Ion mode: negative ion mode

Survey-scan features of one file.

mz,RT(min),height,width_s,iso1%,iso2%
308.785,0.08,1.9e1,10,-,-
249.810,0.14,5.1e0,6,-,-
112.988,0.14,4.1e0,9,-,-
145.901,0.15,9.9e0,6,-,-
356.709,0.17,4.2e0,11,-,-
115.917,0.17,4.1e0,9,-,-
531.696,0.19,7.1e0,13,-,-
214.825,0.19,6.1e0,8,-,-
216.824,0.20,1.2e1,9,-,-
595.565,0.20,3.0e0,5,-,-
148.904,0.22,1.1e1,7,-,-
484.719,0.22,5.1e0,11,-,-
247.935,0.26,2.1e1,10,-,-
527.734,0.26,4.1e0,10,-,-
307.787,0.31,2.0e1,14,-,-
116.927,0.31,1.1e1,5,-,-
142.893,0.32,1.4e1,7,-,-
184.890,0.32,8.1e0,9,-,-
452.671,0.32,4.1e0,8,-,-
305.780,0.34,2.3e1,9,-,-
243.861,0.34,5.1e0,8,-,-
300.785,0.36,1.5e1,28,-,-
246.859,0.36,9.4e0,9,-,-
217.821,0.36,9.1e0,8,-,-
146.941,0.37,1.3e1,7,-,-
303.778,0.37,1.0e1,5,-,-
240.860,0.39,1.4e1,6,-,-
143.899,0.39,1.2e1,10,-,-
441.682,0.39,5.1e0,9,-,-
392.820,0.41,9.1e0,8,-,-
352.864,0.41,5.1e0,10,-,-
220.823,0.44,1.3e1,5,-,-
180.888,0.44,4.8e0,7,-,-
302.775,0.46,2.1e1,4,-,-
145.896,0.46,1.2e1,7,-,-
144.895,0.48,2.4e1,24,-,-
307.781,0.48,1.5e1,9,-,-
296.796,0.48,1.4e1,9,-,-
394.829,0.48,8.1e0,16,-,-
100.936,0.51,4.1e0,9,-,-
